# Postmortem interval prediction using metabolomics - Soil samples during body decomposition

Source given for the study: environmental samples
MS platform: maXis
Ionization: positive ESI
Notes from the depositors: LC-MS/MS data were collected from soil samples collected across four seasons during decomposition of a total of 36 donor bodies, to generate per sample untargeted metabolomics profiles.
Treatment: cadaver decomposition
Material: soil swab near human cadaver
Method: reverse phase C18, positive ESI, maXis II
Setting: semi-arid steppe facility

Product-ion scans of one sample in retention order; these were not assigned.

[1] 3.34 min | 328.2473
328.2435	999
291.1949	173
268.2166	168
270.2042	168
97.0633	157
310.2420	153
167.1056	115
109.1017	111
284.1111	98
326.1878	98
293.1390	96
231.1380	95
309.2104	95
158.1149	88
284.1941	87
158.0985	85
168.0716	84
237.1527	82
168.0894	81
193.1262	81
209.1340	81
274.2038	81
178.1558	80
122.0506	78
248.1152	78
251.1624	78
171.1045	76
225.1521	76

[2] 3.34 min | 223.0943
223.0956	999
217.0732	216
199.0683	194
121.0629	191
83.0845	188
204.1256	164
207.1285	161
207.0013	158
207.0560	155
97.0901	146
205.1228	146
161.0921	143
167.0713	143
177.1112	143
207.0776	137
186.0563	125
110.1031	121
214.1826	109
165.1304	91
157.0099	79
132.8892	61
211.0425	46
108.1151	39

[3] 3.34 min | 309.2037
307.1523	999
307.2147	520
291.1613	443
225.1429	438
273.1823	428
263.2004	418
109.0523	413
237.1626	413
190.1329	402
293.1880	387
291.2020	377
109.0673	372
147.1158	372
227.0478	367
105.0681	362
247.0713	362
282.1198	362
181.0989	347
292.2300	347
196.0752	341
83.0890	326
216.0327	321
252.0773	321
179.1422	311
117.0942	295
130.0757	290
196.1375	290
197.0936	290

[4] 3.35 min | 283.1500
283.1498	999
249.1477	130
281.1684	122
265.1364	121
91.0555	108
223.1341	101
95.0858	97
238.1373	95
105.0280	90
265.2485	89
191.1658	87
181.1517	81
109.1030	80
159.1143	78
236.1293	77
277.1370	77
179.0051	76
265.2216	71
217.1197	69
220.1647	69
177.0062	66
217.0634	66
253.0145	66
264.1580	66
263.1006	64
266.1383	64
201.1574	63
166.0911	61

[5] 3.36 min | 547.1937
337.1045	999
338.1081	230
233.0731	146
339.1084	42
234.0815	26
336.9901	19
323.1537	18
545.2955	17
233.1563	14
233.0290	14
328.2038	14
335.1863	13
181.0352	13
336.1786	13
335.1497	13
143.1112	13
466.1535	12
526.2722	12
331.0886	12
338.1629	12
544.3129	12
263.1370	12
268.1747	12
210.1089	11
336.9592	11
167.1135	11
279.0954	11
336.9068	11

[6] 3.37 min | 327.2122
327.2100	999
291.1857	503
125.0933	472
325.2174	434
325.1510	312
285.1078	302
116.0327	295
309.1565	281
262.0936	274
161.1027	264
277.1011	253
149.0393	250
308.1549	243
310.2462	243
121.0492	236
213.1556	236
258.1787	236
252.1151	232
311.1946	232
325.1746	232
141.0663	222
209.1269	219
293.2160	219
310.1185	219
117.0891	212
135.0840	212
165.0755	212
311.2136	212

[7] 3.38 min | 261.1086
242.2051	999
182.1934	364
158.1170	306
200.1995	300
125.0944	268
201.2074	265
143.0700	249
100.0732	233
189.0612	223
99.0833	220
200.1201	207
123.1084	198
201.0667	191
141.1378	188
218.1190	188
235.0549	188
203.0393	179
102.0493	175
97.0925	166
149.0350	166
225.1049	159
112.1035	156
204.1625	153
242.1459	150
216.1316	144
255.1284	140
224.1653	131
243.1665	131

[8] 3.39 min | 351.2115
351.2119	999
349.1737	266
288.1873	90
176.0564	83
277.1106	82
235.0652	80
233.1088	67
331.0200	65
313.1698	64
181.0883	62
220.1013	62
268.1458	62
205.1216	58
208.8349	57
293.1218	57
121.0685	53
122.0968	52
164.0602	52
343.1814	52
198.1373	51
261.0373	51
236.0872	50
258.1500	50
274.1562	49
349.2557	49
163.0293	48
214.1734	48
234.1510	47

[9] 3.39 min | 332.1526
149.0584	999
150.0650	158
287.1292	156
105.0379	130
295.1845	127
167.0683	123
149.0103	113
313.2394	108
315.1264	102
330.1528	88
163.0710	85
231.0921	85
114.1313	79
115.0758	79
151.0714	79
312.2525	79
161.1356	76
178.1018	73
213.1562	71
200.0701	69
294.1827	69
229.0882	66
313.2604	66
188.1276	65
212.0726	64
225.0809	61
245.1517	60
266.1799	60

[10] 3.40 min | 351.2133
351.2137	999
235.0912	261
349.1773	124
333.2007	72
277.0851	64
314.2160	63
349.1038	58
286.2169	44
213.1357	42
235.1386	41
249.1060	40
332.1830	39
258.0775	39
349.0820	38
167.0714	35
281.1887	35
333.1516	35
125.0558	34
233.0668	34
349.2372	34
174.1237	33
321.1209	33
161.0559	33
281.1575	33
334.1958	33
340.1835	32
322.0386	31
151.1048	31

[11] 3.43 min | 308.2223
306.1961	999
288.1942	706
292.1537	400
121.0547	388
233.0925	375
262.2204	331
133.0949	323
237.1646	323
285.1982	323
291.1844	323
196.1893	306
262.1897	297
306.1272	297
150.0502	280
289.1814	267
277.1542	263
261.1722	258
109.0657	250
263.2030	245
263.1527	232
273.1548	220
290.2054	215
292.2116	215
99.0431	211
189.1445	211
280.9095	211
288.1517	211
264.1077	207

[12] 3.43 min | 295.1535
295.1529	999
276.1931	632
275.1988	430
277.1899	388
293.2176	268
279.1494	257
155.0854	239
209.9571	239
193.1287	230
276.1401	230
212.1331	227
277.1381	197
247.0897	185
160.9733	176
293.0935	176
135.0831	170
167.0809	167
201.1458	161
177.1588	149
160.9129	146
160.9931	146
167.1454	143
183.0960	140
243.2153	134
197.1218	131
249.1945	128
233.0052	122
275.0630	122

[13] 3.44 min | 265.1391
265.1409	999
249.1158	272
197.0105	217
183.1115	211
247.1359	205
93.0521	199
235.0864	193
255.2164	190
222.9898	178
206.1602	169
99.0748	163
205.0235	163
248.1580	163
221.1076	157
184.1317	154
213.1237	154
164.0971	151
190.0994	142
246.1371	139
192.1815	136
195.0641	133
255.0842	133
226.0383	130
175.0872	127
215.0599	121
220.1683	121
229.1382	121
191.1458	112

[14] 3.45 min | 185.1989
185.2019	999
149.1448	71
125.0940	55
100.9900	53
121.1029	53
167.0959	53
163.1257	52
127.0830	47
163.1113	44
169.0832	44
139.1044	34
143.0338	20

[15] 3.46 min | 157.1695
111.0842	999
99.0864	848

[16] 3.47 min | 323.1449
323.1419	999
306.2048	242
305.1464	73
307.1945	67
321.1595	61
321.1838	60
304.1740	49
289.1727	48
96.0909	45
86.0371	42
265.2437	42
113.1017	40
206.1530	40
181.1104	40
187.1116	38
306.1186	38
197.0639	37
278.2183	36
185.0649	35
240.1347	35
165.0739	34
249.1528	34
180.1897	33
288.1802	33
204.0769	31
159.1144	30
262.1797	30
168.1351	30

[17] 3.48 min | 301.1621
283.1529	999
227.1214	460
188.0909	287
163.1100	264
185.1106	233
256.1880	173
254.1740	166
131.1035	161
191.0227	156
95.0824	152
292.1804	152
154.1117	149
174.0788	149
265.0872	145
156.0583	142
209.1087	140
168.0594	138
135.1128	133
257.0529	128
88.1100	126
232.0955	126
265.1246	126
187.1253	121
257.1919	121
284.2055	121
91.0549	119
238.1687	119
200.0923	117

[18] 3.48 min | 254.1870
149.0580	999
238.1436	754
124.0811	745
169.0849	727
83.0838	657
209.1105	649
133.0388	622
211.1171	622
177.0967	596
231.0617	578
147.0522	570
105.0335	561
155.0787	500
166.0858	500
226.1026	491
183.1506	482
238.1224	473
205.0759	464
227.1587	430
208.1330	421
167.1024	412
237.1084	412
239.1226	412
123.0335	403
222.1468	403
157.1162	394
163.0620	394
166.1184	394

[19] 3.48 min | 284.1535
265.1408	999
149.0304	690
265.2597	632
266.1408	550
183.1044	525
282.2051	519
113.1328	512
151.0701	500
268.1492	468
163.1051	462
207.1384	462
241.0769	456
266.1741	456
163.1466	449
109.0604	436
144.0674	405
259.1777	392
115.0778	386
129.0936	380
133.0994	380
163.0753	373
202.0204	373
137.1183	367
149.1399	348
189.0173	348
210.0709	335
222.0869	329
267.1962	329

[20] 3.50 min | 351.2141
351.2116	999
349.1954	314
349.1588	211
335.2071	136
199.0687	89
251.1351	79
180.1444	77
192.0907	75
217.0555	71
176.0604	65
325.1982	65
220.1304	64
209.1444	62
201.0529	61
333.1728	61
120.0875	60
295.2346	60
209.0971	59
327.0485	57
227.0383	56
215.1440	55
176.0500	54
181.0513	54
221.0831	54
309.1548	54
315.1080	54
315.2314	53
334.1774	53

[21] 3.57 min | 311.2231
275.1949	999
292.2281	983
293.2126	762
293.1804	690
273.1909	586
292.1974	530
295.2021	526
309.1660	501
309.1348	421
137.0924	401
175.1005	365
167.1058	357
153.0921	353
296.1799	317
172.1342	313
181.1236	305
121.1075	301
247.0275	301
154.1256	297
309.2259	297
149.0598	293
220.0978	289
193.0813	277
205.0478	277
93.0687	265
220.1681	265
255.2375	261
180.0858	257

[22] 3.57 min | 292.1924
290.2094	999
175.1520	387
276.1298	260
178.0825	232
204.1427	232
222.1585	229
255.1400	215
276.1847	211
139.0861	208
229.1380	201
257.1464	201
133.1048	197
210.0018	197
273.2410	190
93.0660	186
165.1230	186
235.1474	179
132.0660	172
192.0335	172
220.1412	172
233.1558	172
247.1814	172
251.1494	172
268.0564	172
109.0668	165
217.1092	158
272.1417	158
211.1566	151

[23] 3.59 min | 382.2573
290.1989	999
380.2173	452
363.2443	370
149.0558	367
364.2557	340
211.1005	272
366.1880	265
344.1812	258
123.0337	251
209.1233	248
359.2075	248
287.1863	245
323.1646	245
304.2022	241
264.1543	238
260.1354	228
365.2570	221
210.1268	211
261.0613	211
335.1780	211
241.1281	204
216.1041	201
261.1727	201
202.0331	197
263.0782	194
155.1142	190
263.2224	187
277.1070	187

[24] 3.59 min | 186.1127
163.1126	999
168.0998	977
169.1177	947
168.0822	865
117.0626	532
167.0639	466
81.0764	348
181.1167	340
157.1201	318
145.0963	296
181.0983	281
163.0571	266
122.1453	96

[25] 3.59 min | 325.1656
306.2062	999
323.2243	586
307.2315	375
289.1532	352
307.1616	346
323.1886	319
308.2325	302
323.1658	296
184.1367	293
178.0874	252
291.1803	243
266.1325	229
215.0153	226
247.1058	223
223.1130	220
198.0716	211
205.0197	211
130.1133	202
253.1745	202
106.0065	196
254.0499	196
189.0775	193
289.0969	190
181.0905	185
197.1456	176
281.0602	173
309.2094	173
280.1908	170

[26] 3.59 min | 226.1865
226.1902	999
209.1550	121
207.1463	49
180.1419	48
149.1328	45
207.1041	45
151.0791	41
127.1156	39
209.1342	39
210.1385	37
211.0911	35
149.0536	33
179.1373	31
208.1028	27
207.1783	26
143.1158	22
135.0754	14
183.2060	12
185.1375	11

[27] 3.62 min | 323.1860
307.1948	999
321.1560	948
304.1654	776
305.1714	776
224.1234	755
321.1900	661
321.1114	596
266.0884	575
192.0701	568
289.1931	525
165.0974	510
284.0477	510
247.1383	489
155.0509	453
193.1029	431
151.0797	424
163.0726	410
289.1717	410
288.1905	395
283.9599	381
303.1169	381
180.1304	374
262.1731	374
279.0707	374
280.1689	367
229.1572	359
165.0491	352
177.1296	352

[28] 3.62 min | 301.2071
184.1330	999
170.1198	541
284.1346	351
256.1873	320
256.1337	310
282.2362	307
156.1309	265
281.1239	258
299.1883	245
86.0926	220
143.0663	220
167.0915	220
299.1523	220
257.2253	217
266.1839	210
299.1258	210
298.0574	207
157.0773	200
154.1191	196
99.0492	193
175.1258	193
118.0474	190
123.0404	190
259.0325	190
155.1094	186
216.1250	186
184.0773	183
118.0797	179

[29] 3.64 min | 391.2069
391.2076	999
389.2519	505
213.1212	131
204.1457	125
234.1266	116
389.1818	110
179.0003	106
357.1868	106
300.1864	103
125.0571	101
343.2604	101
249.1761	100
228.1058	98
116.0743	94
226.0935	94
265.1769	94
350.2364	92
197.1289	91
374.1876	91
279.1502	89
119.0847	88
276.1898	88
176.0786	86
374.2247	86
105.0405	85
125.1306	85
272.1234	85
149.0527	83

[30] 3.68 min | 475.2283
249.1072	999
250.1170	149
249.0627	112
473.1474	51
473.2340	50
301.0996	43
438.2523	43
441.2441	42
326.1871	38
419.2975	37
158.1561	36
251.1216	36
302.1622	36
397.2012	35
171.1160	34
125.0922	34
185.1156	33
277.2010	33
351.2531	33
203.0853	33
167.1191	32
191.1075	32
472.2416	32
193.1510	31
288.1034	31
132.1112	31
421.3213	31
461.2124	30

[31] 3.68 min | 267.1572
267.1553	999
222.1502	291
249.1440	291
249.0658	251
206.0541	224
91.0519	211
148.1239	205
129.0645	199
183.1119	199
141.0818	172
221.1261	172
233.1237	165
219.0901	162
113.0353	159
250.1241	159
209.1016	156
164.0466	153
113.0693	135
207.1043	135
265.2310	129
196.1051	126
137.0934	116
191.1032	116
95.0521	113
242.9617	104
253.1816	104
189.1295	89
137.1314	86

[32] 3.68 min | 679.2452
365.1334	999
337.1040	607
366.1359	218
338.1068	98
367.1443	63
367.2106	58
366.1039	53
363.1823	40
337.0202	40
337.1540	31
337.0483	29
451.2733	29
338.1859	28
677.3198	28
365.0421	23
392.1278	22
337.2050	20
177.1079	20
297.1682	20
339.0321	19
334.1614	19
294.2462	19
364.2003	19
476.1595	18
330.2658	18
453.2077	18
290.1366	18
278.0988	18

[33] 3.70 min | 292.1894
292.1890	999
178.0840	627
132.0820	369
290.2179	280
105.0697	213
275.1754	154
273.1881	136
275.1970	130
255.1599	123
133.0847	115
239.1026	111
247.1470	110
200.1283	108
209.1160	92
231.1617	92
249.1901	92
163.0518	89
201.0534	84
275.2215	84
276.0751	83
248.0884	80
267.1474	78
215.1381	77
191.0915	74
287.1577	74
271.0538	72
289.8946	72
277.1987	71

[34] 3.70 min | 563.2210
337.1022	999
365.1319	304
338.0990	171
249.1104	154
561.3066	139
560.3060	103
252.1007	97
191.0509	92
561.2193	83
366.1479	82
249.1382	77
235.0923	76
227.1749	74
234.0953	74
257.1615	74
265.0847	73
293.1372	67
337.1484	62
247.1141	59
414.1201	59
217.0791	58
237.0977	58
479.2003	54
139.1145	54
447.2141	54
470.1669	54
388.1628	52
233.1378	51

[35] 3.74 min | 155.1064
155.1044	999
109.0999	409
95.0843	312
137.0830	158
137.0977	133
119.0942	127
124.0426	106
91.0548	91
95.0631	87
93.0496	70
118.0792	45

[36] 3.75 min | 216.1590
118.0892	999
118.0751	900
151.1149	674
133.1002	615
169.1211	480
105.0311	393
170.1542	373
152.1058	325
171.1157	301
109.0871	293
86.0828	238
198.1538	230
99.0789	226
113.0953	210
107.0834	202
198.1221	190
189.1165	186
123.1131	166
137.1022	163
153.1312	163
179.1044	111
109.8986	75
157.1402	71
160.0842	56

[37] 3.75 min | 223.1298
223.1260	999
204.1797	209
167.1193	194
99.0820	191
176.1395	170
221.0726	170
177.0853	161
206.0952	161
105.0187	153
141.1189	150
205.1226	147
189.0412	129
189.1228	126
190.0159	120
196.1524	108
168.1157	102
192.1350	48
194.1967	33

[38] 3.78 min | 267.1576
267.1538	999
250.1895	135
187.0714	109
139.0673	108
265.1881	105
204.1125	94
114.0647	92
215.0216	92
105.0702	90
180.1407	88
183.0951	86
107.0782	83
152.0574	79
173.1249	77
212.0428	77
221.1457	76
189.0558	70
138.0847	69
216.1542	69
139.1066	68
233.1473	68
110.0627	63
127.1384	63
248.1293	61
249.1552	61
185.1092	59
236.0965	58
121.0638	57

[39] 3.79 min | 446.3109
446.3129	999
160.0984	291
332.2047	154
444.2888	121
444.3568	92
118.0888	88
161.1009	77
260.1737	76
429.2128	66
142.0823	64
233.0725	64
245.1425	62
444.2372	59
293.2250	58
314.1894	54
221.0883	46
311.2131	46
227.1304	45
430.2621	45
175.0940	44
428.2960	43
293.2008	41
431.1952	40
261.1886	40
428.2394	40
331.1263	39
201.0756	38
426.2664	38

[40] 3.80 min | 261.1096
261.1059	999
242.1469	109
129.0577	100
228.1852	93
105.0433	80
155.1111	80
165.0530	78
244.1762	78
200.1037	74
122.0899	72
110.0713	64
123.0454	60
189.0284	60
198.9310	59
243.0580	59
175.0383	58
237.0736	54
155.0381	52
257.1040	49
199.1349	47
207.1838	46
245.1410	45
188.0098	30

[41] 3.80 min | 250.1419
250.1408	999
204.1485	568
134.1060	373
118.0831	297
118.0562	275
151.1223	268
111.0447	253
113.0990	246
192.1372	239
118.9688	217
248.1862	217
105.0756	203
106.0691	195
166.0801	195
191.1040	185
93.0606	177
105.0605	174
135.0878	174
225.0374	170
181.1466	156
247.0828	156
214.0549	148
229.0386	138
233.1501	134
232.0870	130
204.1260	127
91.0435	101
232.2158	101

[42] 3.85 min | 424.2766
424.2736	999
114.0667	742
422.2766	406
223.1274	399
422.2152	376
293.2132	299
312.2243	252
207.1370	239
181.1301	209
335.2103	192
268.1652	184
310.2524	182
93.0662	177
241.1482	177
279.2121	177
407.2613	177
296.1538	172
197.0110	169
240.1489	167
409.2215	167
180.9739	164
211.1270	162
299.1856	162
195.0967	159
275.2040	159
282.1613	159
111.0635	157
173.1248	157

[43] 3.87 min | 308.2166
308.2191	999
306.2080	447
291.1955	362
306.2413	284
290.1844	278
289.1782	264
290.2105	245
291.1652	206
273.1893	187
292.1938	187
88.1055	157
289.1415	155
215.0264	144
271.1562	128
189.0883	126
221.1623	122
107.0863	117
150.1056	117
130.0749	113
174.0866	113
290.1396	113
163.1152	109
179.1080	109
173.0167	105
231.1210	105
182.1144	103
245.1075	101
134.0713	99

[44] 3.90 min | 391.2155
373.2215	999
355.2092	757
374.2321	715
231.1213	664
389.2831	457
389.1993	399
373.1678	387
95.0820	361
167.0325	345
389.2438	306
245.1227	293
375.1781	287
105.0712	280
389.3210	274
189.1300	261
175.0861	255
275.2094	255
161.0585	248
234.1505	238
178.8378	232
286.1892	229
389.1352	229
86.1022	226
217.1435	219
249.1467	213
125.0817	209
227.1617	203
258.1494	200

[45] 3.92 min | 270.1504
252.1552	999
270.1493	677
126.0916	278
138.0852	204
121.0697	149
195.1355	141
236.1751	124
254.1630	118
98.0848	106
173.1313	101
198.1389	99
139.0974	97
126.0672	95
130.0308	90
224.1624	90
252.0597	87
268.1660	87
169.0816	86
209.1151	86
177.1229	85
163.1125	82
101.1000	81
186.0105	77
93.0770	75
197.0617	75
211.0962	75
226.2137	75
151.0702	74

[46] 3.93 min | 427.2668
427.2666	999
425.2574	202
425.2193	171
114.0662	87
338.1984	80
288.1553	63
125.0938	62
242.1620	49
189.1069	45
316.2087	44
261.1021	43
240.1894	43
186.1021	41
293.2025	40
390.1156	40
294.2037	39
167.1417	38
308.1857	38
360.2323	37
425.0957	37
337.2235	36
410.1789	36
238.1652	36
298.1808	36
409.2208	36
99.0430	35
181.1099	35
312.2108	35

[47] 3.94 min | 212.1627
212.1626	999
149.0578	632
105.0344	170
147.0549	72
107.0842	61
150.0594	56
100.0782	56
130.0593	49
89.0565	48
95.0412	47
194.9084	45
106.0380	41
195.1124	40
105.0078	39
149.1028	38
193.1267	37
133.0841	33
179.0418	33
194.1563	33
194.0051	32
151.1131	30
168.1341	29
136.1046	25
149.1380	20

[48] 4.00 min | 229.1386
229.1399	999
109.1016	179
173.1124	152
119.0841	99
91.0568	94
211.0198	90
210.1364	86
211.1070	86
150.0645	85
155.1061	83
95.0510	80
172.1235	75
175.0068	75
174.1278	72
193.1215	72
171.0116	67
169.0042	59
174.0972	56
208.1949	54
151.1177	42

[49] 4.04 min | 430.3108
118.0844	999
430.3137	690
428.3006	638
412.3062	444
277.2133	379
428.2624	356
412.2724	240
100.0747	233
413.3148	207
241.2051	150
427.2747	147
245.1348	140
101.0576	139
295.2312	138
259.2029	135
410.2864	124
413.1721	123
394.3022	117
242.1744	115
189.1006	108
428.1626	105
227.1353	102
411.2673	97
413.2021	94
251.1710	93
168.1653	91
261.1177	91
257.1935	90

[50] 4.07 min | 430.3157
430.3130	999
428.2915	847
118.0867	685
413.2214	491
245.1320	301
227.1249	220
189.1156	191
277.2102	184
398.2389	149
412.3026	149
113.0975	140
216.1582	140
123.0838	136
278.2173	136
195.0978	133
243.1500	129
261.1149	129
360.2744	129
124.0677	126
165.0239	124
221.1578	122
328.2183	122
354.2239	122
414.1477	122
181.1157	120
290.2388	120
325.1779	120
339.1803	119

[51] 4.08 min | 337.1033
337.0999	999
335.2710	205
335.1662	54
318.1699	39
318.2455	32
183.1526	31
317.1498	31
261.0947	31
301.2248	30
109.0973	29
86.1007	29
311.0610	29
247.1822	28
265.2054	28
289.2390	27
295.2396	27
211.0966	26
313.0947	26
247.1618	25
250.0834	25
109.0669	25
253.0162	25
217.0329	23
121.0719	23
176.0529	23
317.1833	22
193.1441	21
290.1786	20
